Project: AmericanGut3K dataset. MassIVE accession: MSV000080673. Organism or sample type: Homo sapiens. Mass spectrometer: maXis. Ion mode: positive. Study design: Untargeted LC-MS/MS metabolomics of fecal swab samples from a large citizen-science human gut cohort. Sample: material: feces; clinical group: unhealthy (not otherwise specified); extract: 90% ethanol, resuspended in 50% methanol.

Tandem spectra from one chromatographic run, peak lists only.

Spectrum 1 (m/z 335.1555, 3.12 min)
abundant, > 33 %:
335.1567
less abundant, 8–33 %:
291.1287,327.1775,230.1142
low abundance, ≤ 8 %:
197.1109,313.1379,314.1441,305.1675,210.0841,249.1284,183.0730,173.0696,133.0802,189.0472,304.1456,303.1404,317.0912,177.1071

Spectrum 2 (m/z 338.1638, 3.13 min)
abundant, > 33 %:
338.1640
low abundance, ≤ 8 %:
89.0595,196.1046,122.0364,328.1093,117.0669,151.1822,307.1578,274.1517,170.0400,237.0852,252.0505,252.9126,318.1100,233.1295,138.0656,277.0849,78.9345

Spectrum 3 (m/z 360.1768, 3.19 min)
abundant, > 33 %:
360.1764
low abundance, ≤ 8 %:
89.0612,358.1639,349.6846,347.1775,357.2358,183.0831,87.0429,274.1400,148.9412,217.1072,230.1152,188.0492,250.0861,112.0481,188.1057,252.1221,84.0529

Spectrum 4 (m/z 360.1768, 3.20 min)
abundant, > 33 %:
360.1763
low abundance, ≤ 8 %:
89.0614,126.0135,358.1783,358.6729,209.0613,256.2399,333.1341,189.1177,177.1031,247.0217,336.6508,305.1939,148.0879,255.2331,133.0858,232.1703,273.1072

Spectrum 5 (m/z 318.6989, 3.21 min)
abundant, > 33 %:
89.0605,133.0864,177.1124,102.0679
less abundant, 8–33 %:
155.1002,124.0820,80.0558,146.0945,221.1379
low abundance, ≤ 8 %:
301.1208,131.0701,111.0731,243.1515,283.1084,164.1087,87.0460,239.1500,284.1093

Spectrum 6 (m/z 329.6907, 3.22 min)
abundant, > 33 %:
89.0602,166.0902,188.1035
less abundant, 8–33 %:
133.0858,177.1093,144.0802,135.1037,210.1157,328.1828
low abundance, ≤ 8 %:
122.0621,133.0087,180.0455,239.1501,134.0987,211.1132,150.0607,144.0547,168.0337

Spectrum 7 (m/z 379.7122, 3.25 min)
abundant, > 33 %:
89.0608,371.1968,133.0858,230.1112,252.1279,371.7003
less abundant, 8–33 %:
208.1013,177.1156,347.1645,305.1557,274.1441,217.1024,186.0905,318.1696,349.1808,360.2080,361.2218,218.1134

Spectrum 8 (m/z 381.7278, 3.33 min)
abundant, > 33 %:
89.0602,133.0857
less abundant, 8–33 %:
166.0921,177.1144,188.1067,373.2179,144.0764,210.1153,221.1406,373.7114,87.0462,351.2034,254.1474
low abundance, ≤ 8 %:
219.1212,232.1256,276.1584,90.0648,362.2272

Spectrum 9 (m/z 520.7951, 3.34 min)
abundant, > 33 %:
89.0604,512.2841,133.0858,349.1854
less abundant, 8–33 %:
512.7893,501.7925,501.2900,177.1110,305.1594,239.1484,393.2140,513.2872,173.0793,199.0945,437.2360,134.0910,195.1219,331.1724

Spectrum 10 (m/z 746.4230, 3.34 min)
abundant, > 33 %:
746.4213
low abundance, ≤ 8 %:
743.3832,743.4913,186.0865,392.0388,494.1174,546.9957,539.2411,744.4085,682.8255,653.2573,156.1022,89.0536,570.2362

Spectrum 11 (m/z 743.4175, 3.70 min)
abundant, > 33 %:
740.9222,732.4136,741.4278,133.0864,732.9136,89.0602,740.3973
less abundant, 8–33 %:
177.1119,733.4188,481.2635,733.9147
low abundance, ≤ 8 %:
437.2366,221.1396,283.1776,569.3111,525.2902,305.1582,613.3363

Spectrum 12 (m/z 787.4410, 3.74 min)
abundant, > 33 %:
787.4310,784.9500,785.4520
less abundant, 8–33 %:
784.4253,776.9402,89.0603,133.0861,776.4428,177.1113,777.4421
low abundance, ≤ 8 %:
525.2892,349.1821,569.3156,393.2090,437.2296,327.1980,481.2642,221.1390

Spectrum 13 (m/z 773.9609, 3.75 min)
abundant, > 33 %:
133.0864,89.0604,773.9619,177.1130
less abundant, 8–33 %:
393.2097,481.2654,525.2908,765.4492,437.2333,463.2589,569.3134,87.0434,305.1570,766.4641,261.1301,221.1352,283.1726,349.1862

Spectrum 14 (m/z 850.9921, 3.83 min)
abundant, > 33 %:
850.9859,89.0599,133.0856,177.1116,842.9762
less abundant, 8–33 %:
849.0157,848.5289,842.4730,840.0114,840.5011,843.4814,402.1859,569.3096,481.2673,397.2407,113.0628,657.3697,613.3414

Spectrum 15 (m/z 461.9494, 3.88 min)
abundant, > 33 %:
133.0874,89.0604,177.1134,102.0678
less abundant, 8–33 %:
146.0938,155.1014,80.0556,124.0803,199.1297,221.1376,168.1089,459.2962,142.0956,175.1070
low abundance, ≤ 8 %:
87.0456,200.1277,459.7563,117.0910

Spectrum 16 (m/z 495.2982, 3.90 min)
abundant, > 33 %:
414.3372,396.3265,495.2979,415.3406
less abundant, 8–33 %:
397.3273
low abundance, ≤ 8 %:
89.0606,166.0913,133.0864,416.3456,232.1295,188.1023,398.3329,177.1130,210.1152,475.3619,235.7920,474.3566,199.1293

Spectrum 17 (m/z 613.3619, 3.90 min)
abundant, > 33 %:
133.0864,89.0604,177.1134
less abundant, 8–33 %:
221.1382,87.0465,239.1499,327.2013,525.2879,371.2299,503.3083,415.2493,569.3206,481.2533,80.0543,437.2250,547.3297,155.0688
low abundance, ≤ 8 %:
175.0919

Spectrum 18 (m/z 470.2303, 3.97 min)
abundant, > 33 %:
345.1448
less abundant, 8–33 %:
470.2284,346.1478
low abundance, ≤ 8 %:
317.1502,267.1227,199.1261,177.1225,166.9172,284.1385,195.0907,165.9810,354.1743,345.0667,213.1345,239.1178,241.1323,181.0874,296.7013

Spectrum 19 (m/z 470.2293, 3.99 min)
abundant, > 33 %:
345.1450,470.2319
less abundant, 8–33 %:
346.1474
low abundance, ≤ 8 %:
285.1233,180.1030,213.1403,284.1319,464.2204,213.1058,266.1091,273.0343,269.1550,227.1220,347.1091,209.1021,130.8924,346.1078,317.1512

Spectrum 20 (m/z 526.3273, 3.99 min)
abundant, > 33 %:
89.0606,133.0861,177.1112
less abundant, 8–33 %:
146.0936,166.0892,221.1378,144.0788,188.0994,155.0998,232.1286,124.0861,265.1574,199.1308,168.1083,131.0734,102.0681,298.1743,124.0661

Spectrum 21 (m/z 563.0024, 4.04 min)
abundant, > 33 %:
133.0856,177.1131,89.0596
less abundant, 8–33 %:
155.1009,102.0679,199.1261,221.1397,146.0943,124.0798,80.0561,188.1052,117.0886,175.0942,87.0460,134.0902,190.1206,210.1151,265.1647

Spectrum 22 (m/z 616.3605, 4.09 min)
abundant, > 33 %:
133.0858,177.1111,89.0606,245.9370,289.9433,221.1413,540.0039,558.0117,246.9210,475.9933
less abundant, 8–33 %:
229.9189,287.9509,248.9179,102.0686,225.9277,269.9344,228.9147,254.1422

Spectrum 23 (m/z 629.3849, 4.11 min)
abundant, > 33 %:
133.0857,177.1133,89.0600,221.1350,166.0900
less abundant, 8–33 %:
254.1403,215.1303,210.1184,146.0919,265.1654,283.1737,627.7186,178.1151,627.3818,155.1014,134.0934,251.0886,298.1698

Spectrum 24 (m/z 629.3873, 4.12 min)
abundant, > 33 %:
133.0845,89.0603,177.1120,166.0898
less abundant, 8–33 %:
190.1200,221.1384,131.0726,87.0457,199.1263,184.1083,243.1503,215.7679,267.1162,175.1006,126.0450,569.3092,124.0775,232.1273

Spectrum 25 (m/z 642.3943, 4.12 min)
abundant, > 33 %:
133.0856,177.1159,89.0613,243.1529,221.1386
less abundant, 8–33 %:
131.0727,87.0444,102.0679,146.0952,155.1012,547.3375,135.0801,219.1147,638.0357,199.1362,313.8290,638.3778,411.2523

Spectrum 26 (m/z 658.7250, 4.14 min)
abundant, > 33 %:
133.0864,221.1389,89.0603,124.0798,188.1044
less abundant, 8–33 %:
177.1109,397.2249,199.1233,656.7546,180.1013,210.1174,283.1863,353.2227,172.0305,652.0627,274.1859,402.1082,657.0449

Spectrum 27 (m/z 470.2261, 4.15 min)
abundant, > 33 %:
301.1557
less abundant, 8–33 %:
470.2289,302.1637
low abundance, ≤ 8 %:
259.1444,227.1214,301.1976,453.2217,133.0836,89.0638,180.1032,214.1459,273.1607,355.2583,449.7433,427.1789,233.0687,324.1635,213.1010

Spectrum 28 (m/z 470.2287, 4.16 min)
abundant, > 33 %:
301.1551,470.2283
less abundant, 8–33 %:
302.1604,355.2633,407.2248,453.2314,273.1579
low abundance, ≤ 8 %:
454.2369,133.0844,227.1190,242.1443,337.2551,309.2625,145.1041,259.1631,338.2552,356.2641,135.1181

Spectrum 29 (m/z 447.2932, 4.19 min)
abundant, > 33 %:
447.2915,430.3337
less abundant, 8–33 %:
431.3365,428.3216,429.3204
low abundance, ≤ 8 %:
432.3376,128.0687,212.0899,255.2093,283.1099,403.0496,373.2465,188.0993,243.0133,286.1187,299.2038,396.6796,363.6686

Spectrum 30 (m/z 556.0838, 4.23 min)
abundant, > 33 %:
89.0602,102.0691,133.0863,80.0544,177.1113,221.1418,210.1155
less abundant, 8–33 %:
199.1264,124.0806,87.0433,232.1404,188.1019,309.1970,215.1139,390.6804,309.1493,355.2290,383.1952

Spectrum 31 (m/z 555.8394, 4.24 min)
abundant, > 33 %:
133.0853,89.0595,177.1142,102.0674,199.1290,168.1116,210.1178,124.0803,221.1385
less abundant, 8–33 %:
146.0871,155.0989,134.0875,263.1380,243.1512,523.2941,399.1032,117.0933,553.2156

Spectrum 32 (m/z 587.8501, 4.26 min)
abundant, > 33 %:
133.0877,89.0597,177.1123,124.0805,221.1391
less abundant, 8–33 %:
243.1504,210.1167,146.0945,586.0466,175.0864,102.0690,199.1252,265.1564,420.2326,404.1949,207.7898,232.1291,316.8516

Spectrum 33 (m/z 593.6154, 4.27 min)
abundant, > 33 %:
133.0875,89.0600,177.1118,221.1362,102.0697
less abundant, 8–33 %:
199.1287,232.1313,87.0470,234.1431,117.0900,466.2333,309.1750,591.3049,323.8501,373.9824,188.1036,175.1018,309.1959

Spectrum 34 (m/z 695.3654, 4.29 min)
abundant, > 33 %:
280.1188,405.2038
less abundant, 8–33 %:
177.1115,208.0956,407.2157,264.1243,344.1645,166.0888,207.1184
low abundance, ≤ 8 %:
190.0859,301.1637,281.1224,622.0166,651.3699,234.0827,387.1762,249.1184,252.1212

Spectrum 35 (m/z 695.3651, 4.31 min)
abundant, > 33 %:
280.1187
less abundant, 8–33 %:
252.1249,343.1682,208.0979,405.1970,281.1174,407.2218,406.2101,282.1367
low abundance, ≤ 8 %:
677.3429,591.3097,403.1846,427.1883,296.1482,344.1720,401.0744,622.0146,543.1197

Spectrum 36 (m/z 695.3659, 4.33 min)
abundant, > 33 %:
280.1202
less abundant, 8–33 %:
405.2023,407.2191,343.1661,281.1216,252.1224,262.1128,282.1273,677.3518
low abundance, ≤ 8 %:
429.1969,178.1241,283.1428,301.1555,688.4036,173.1322,558.2183,344.1610,427.1931

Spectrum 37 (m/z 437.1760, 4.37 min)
abundant, > 33 %:
437.1740
less abundant, 8–33 %:
235.1346,377.1564,317.1374,237.1463,291.1566,399.3046,236.1361,169.1203,401.2646,435.2336,175.1147
low abundance, ≤ 8 %:
300.1839,133.0823,253.1699,237.8627,350.1524,325.0938

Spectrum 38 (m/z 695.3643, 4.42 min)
abundant, > 33 %:
280.1186
less abundant, 8–33 %:
405.2077,252.1240,208.0956,343.1653,407.2211,281.1244,344.1636,406.1950,377.2039
low abundance, ≤ 8 %:
427.1756,89.0603,180.1060,553.2015,262.1101,291.1791,552.2797,210.1174

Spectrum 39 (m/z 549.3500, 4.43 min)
abundant, > 33 %:
299.1743,300.1846,547.3221,529.2178,89.0617
less abundant, 8–33 %:
413.2322,493.1924,155.0940,511.1972,225.1411,227.1496,291.1783,514.3115,323.8418,422.2451,249.0929,279.8118,424.2722

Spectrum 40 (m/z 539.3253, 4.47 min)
abundant, > 33 %:
133.0859,89.0607,102.0672,177.1152,124.0808,146.0945
less abundant, 8–33 %:
232.1239,80.0594,117.0886,131.0706,87.0458,221.1397,199.1249,476.2748,210.1162,144.0734,301.7955,233.1331

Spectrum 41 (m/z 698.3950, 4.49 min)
abundant, > 33 %:
280.1174,133.0868,407.2172
less abundant, 8–33 %:
166.0884,405.1984,252.1263,124.0779,177.1096,282.1366,281.1244,102.0669,347.1946,657.3759,344.1692,89.0620,222.1119,343.1658,199.1267

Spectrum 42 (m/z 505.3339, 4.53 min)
abundant, > 33 %:
505.3333
low abundance, ≤ 8 %:
102.0685,503.2950,80.0552,177.1088,259.1357,503.3266,243.0522,441.8197,116.0782,281.2308,263.1659,480.7098,407.1283,86.9414,213.1295,144.9985,229.0709

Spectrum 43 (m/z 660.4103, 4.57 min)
abundant, > 33 %:
133.0871,89.0620,124.0817,102.0716,155.1019,87.0454
less abundant, 8–33 %:
177.1165,221.1312,146.0917,168.1083,188.1047,80.0547,166.0890,134.0889,199.1295,283.1775,309.1829,639.3558

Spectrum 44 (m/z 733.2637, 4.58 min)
abundant, > 33 %:
733.2702
less abundant, 8–33 %:
221.1373
low abundance, ≤ 8 %:
177.1095,550.3008,250.8246,89.0598,622.0221,235.7961,410.2961,133.0854,253.1320,397.1247,569.3571,634.6438,713.1748,729.3069,103.9395,125.0910

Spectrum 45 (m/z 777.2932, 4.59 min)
abundant, > 33 %:
777.2897
less abundant, 8–33 %:
773.3407,359.0804,386.0900,286.7041,700.6774,390.9864,363.1431,614.2575,712.2592
low abundance, ≤ 8 %:
285.0623,304.1857,706.3152,495.1209,221.1437,315.9992,592.2249,89.0581

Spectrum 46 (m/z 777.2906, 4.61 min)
abundant, > 33 %:
777.2967
less abundant, 8–33 %:
623.2683,707.4374,773.3392,398.2510
low abundance, ≤ 8 %:
731.1238,742.8159,747.4731,177.1168,302.1700,771.4031,171.0479,479.1537,774.3403,367.2232,145.0987,352.0378,517.3231

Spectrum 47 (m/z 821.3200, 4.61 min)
abundant, > 33 %:
821.3257
less abundant, 8–33 %:
146.0922,221.1346,386.1043
low abundance, ≤ 8 %:
133.0826,385.0971,148.8462,360.0886,819.4871,738.4135,817.8373,549.7252,463.2584,283.0710,457.0946,229.1398,271.2026,180.1000

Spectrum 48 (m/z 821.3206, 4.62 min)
abundant, > 33 %:
821.3184
less abundant, 8–33 %:
177.1146,386.1028,89.0610,140.9986,193.0497,241.1150,817.3716,494.4007
low abundance, ≤ 8 %:
630.3043,80.0555,358.0672,463.2432,705.3029,260.2278,293.8821,727.4006,238.0746

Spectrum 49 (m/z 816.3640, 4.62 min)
abundant, > 33 %:
385.0909,816.3727
less abundant, 8–33 %:
341.0653,133.0878,629.3056,790.0857,429.1207,531.2584,90.0995,754.7734,87.0429,299.1526,314.0977,333.0535,546.1660,717.8909,799.3658,359.0716

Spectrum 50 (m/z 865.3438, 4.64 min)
abundant, > 33 %:
865.3529
less abundant, 8–33 %:
474.1566,386.0964,861.4019,862.4205,849.3118,431.1170,235.1006,281.2205,462.1992
low abundance, ≤ 8 %:
385.0938,471.3649,856.0671,116.0780,276.1455,646.2427,841.0341,262.0866

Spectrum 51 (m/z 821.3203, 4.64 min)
abundant, > 33 %:
821.3143
less abundant, 8–33 %:
812.6865,730.9261,818.3478,698.6047,89.0599,418.1734,204.0954,125.0080,419.1611,519.1769,819.0715,125.0587,207.1175,611.3657,815.8200,133.0837,777.2659

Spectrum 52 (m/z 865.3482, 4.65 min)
abundant, > 33 %:
865.3464
less abundant, 8–33 %:
861.3887,862.4352,133.0851,633.2848,836.1128,421.3597,154.0532,310.1779,386.0905,415.4460,602.0302,654.7288,785.3477,200.1190,395.0555,730.2952,428.0180

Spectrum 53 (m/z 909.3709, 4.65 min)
abundant, > 33 %:
909.3689
less abundant, 8–33 %:
906.4266,385.1012,133.0857,221.1353,171.0078,622.0173,858.9837
low abundance, ≤ 8 %:
116.0688,267.1120,642.1259,905.9727,275.1782,282.0908,87.0461,193.0475,875.2941,191.0871

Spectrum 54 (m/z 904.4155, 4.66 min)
abundant, > 33 %:
385.0938,904.4107
less abundant, 8–33 %:
429.1241,346.8981,431.1425,687.3589,864.4695,359.0775,437.1791,228.0289,472.5514,257.0714,551.3026,548.1202,120.0806,215.0329,683.1100,717.1240

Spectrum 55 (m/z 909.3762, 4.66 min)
abundant, > 33 %:
909.3728
less abundant, 8–33 %:
905.4088
low abundance, ≤ 8 %:
907.4378,524.2762,741.6240,427.1795,215.0163,464.4871,606.2524,655.2900,377.1501,770.1776,197.1875,435.1930,439.1867,710.6234,167.0006,186.0845

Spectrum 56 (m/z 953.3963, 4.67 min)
abundant, > 33 %:
953.4055
less abundant, 8–33 %:
949.4640,950.4611,238.0232,491.0540,554.7826,728.8533,305.1577,425.9246,360.0957,690.2377,705.9332,296.1442,167.0224,888.4473,386.0999,282.1971
low abundance, ≤ 8 %:
238.1506

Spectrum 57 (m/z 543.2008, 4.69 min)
abundant, > 33 %:
543.1960,379.1165,424.1494
less abundant, 8–33 %:
305.0869,381.1211,409.1485,410.1458,367.1412,177.1107,319.0966,505.3380,494.0685,335.0820,380.1357,406.2134,541.2128,491.7375,320.1102

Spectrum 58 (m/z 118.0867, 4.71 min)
abundant, > 33 %:
118.0864
low abundance, ≤ 8 %:
76.9321

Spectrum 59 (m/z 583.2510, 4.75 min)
abundant, > 33 %:
583.2540,297.1244
less abundant, 8–33 %:
298.1335,210.1178,580.3446,168.1166,524.2512,523.2513
low abundance, ≤ 8 %:
581.3613,80.0570,239.1189,464.2334,240.1257,285.1411,566.2346,135.0828,288.1055,149.0354

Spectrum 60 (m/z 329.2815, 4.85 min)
abundant, > 33 %:
329.2845,84.0820
less abundant, 8–33 %:
266.2489,130.0845,269.2150,295.1996,284.1807,215.0237,309.2336,327.1784
low abundance, ≤ 8 %:
265.1006,283.2810,147.1103,95.0485,107.0723,235.2048,259.1431,271.0026

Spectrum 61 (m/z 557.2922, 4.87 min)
abundant, > 33 %:
557.2909
less abundant, 8–33 %:
125.0982,381.0280
low abundance, ≤ 8 %:
173.1125,162.0470,512.1697,343.2144,459.3609,130.0844,162.1115,376.1829,393.7108,80.0550,321.2170,555.2719,323.1051,343.1276,170.0977

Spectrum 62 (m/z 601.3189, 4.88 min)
abundant, > 33 %:
601.3186
less abundant, 8–33 %:
287.1449,599.2639,87.0450,429.1764,133.0865
low abundance, ≤ 8 %:
289.1598,90.0660,159.1018,359.0439,275.1052,212.0878,232.1319,240.9540,275.1454,82.0372,142.0874,181.1050

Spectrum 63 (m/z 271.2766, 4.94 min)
abundant, > 33 %:
271.2780,254.2459
less abundant, 8–33 %:
183.1760,255.2502
low abundance, ≤ 8 %:
194.8940,224.0441,184.9167,240.2303,263.1447

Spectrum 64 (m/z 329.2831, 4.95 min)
abundant, > 33 %:
329.2784
less abundant, 8–33 %:
84.0804,287.0189,147.1179,129.1022,109.1044,101.1105,282.9269
low abundance, ≤ 8 %:
162.1110,112.0734,194.9707,266.2473,130.0821,170.9980,311.0693,86.0976,210.1223,309.1522

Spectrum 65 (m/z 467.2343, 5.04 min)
abundant, > 33 %:
407.2046
less abundant, 8–33 %:
451.3120,432.3214,409.1831,387.2053,161.1355,147.1188,394.4680,465.2083,429.2217,460.9325,388.2214,465.2593,241.1279,227.1982,177.1298,449.5238,207.1350

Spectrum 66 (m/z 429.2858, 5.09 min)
abundant, > 33 %:
429.2823
less abundant, 8–33 %:
239.1657,413.3531,302.2590,355.1151,375.2054,427.2299
low abundance, ≤ 8 %:
251.2011,275.0603,327.2346,107.0521,134.0680,324.1162,410.2741,285.1457,377.3108,122.1030,133.1055

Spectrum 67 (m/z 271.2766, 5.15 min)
abundant, > 33 %:
254.2483,271.2728
less abundant, 8–33 %:
255.2487,235.1710
low abundance, ≤ 8 %:
183.1755,184.1723,227.1088,230.2514,253.1888,236.0424,200.2050,118.9192,243.0573,98.9744,237.1814,189.9633

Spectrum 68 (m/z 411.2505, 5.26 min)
abundant, > 33 %:
411.2493
less abundant, 8–33 %:
409.2234,349.1990
low abundance, ≤ 8 %:
351.1736,291.1536,149.1313,162.1142,84.0825,148.1239,176.9818,395.2935,150.1333,209.1514,99.0436,324.2232,352.6709,107.0845,256.1552

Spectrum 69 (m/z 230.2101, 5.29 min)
abundant, > 33 %:
230.2131,202.2175
less abundant, 8–33 %:
203.2263,184.2076,85.1047,179.0958,212.2019,212.1708,170.0985,139.0768,193.2005
low abundance, ≤ 8 %:
191.1687

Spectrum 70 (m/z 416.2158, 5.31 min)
abundant, > 33 %:
119.0859
less abundant, 8–33 %:
135.0791,120.0892
low abundance, ≤ 8 %:
416.2177,391.1467,129.0562,107.0860,117.0700,409.1559,381.3197,337.1250

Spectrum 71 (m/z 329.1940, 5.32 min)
abundant, > 33 %:
149.1353,107.0881
less abundant, 8–33 %:
145.0991,128.0675,183.1730,130.0448,189.1067,201.1175,313.1683,107.0550,110.0766,150.1417,95.0122,269.3138,149.0915,327.2457,93.0662,98.9850

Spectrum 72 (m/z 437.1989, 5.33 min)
abundant, > 33 %:
437.1930
less abundant, 8–33 %:
389.1569,432.1665,240.9718,373.1435,409.1524,275.1838,277.0049,433.8840,281.0960,357.1529,391.1526
low abundance, ≤ 8 %:
169.0360,424.1625,406.1629,214.1460,278.0125,394.1327

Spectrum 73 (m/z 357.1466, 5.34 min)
abundant, > 33 %:
357.1457
less abundant, 8–33 %:
339.2352,163.1539,355.2704
low abundance, ≤ 8 %:
355.1365,161.1277,139.1148,173.0289,353.1761,110.1060,121.0336,85.0630,92.0595,211.1030,195.1016,130.0905,180.0993,314.1804

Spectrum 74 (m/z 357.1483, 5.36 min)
abundant, > 33 %:
357.1467
less abundant, 8–33 %:
314.1864
low abundance, ≤ 8 %:
190.0483,331.1973,235.1740,299.1823,139.1435,313.0280,313.1797,130.0867,140.0534,294.2726,319.1860,280.0916,161.1241,131.0856,192.1040,213.1319
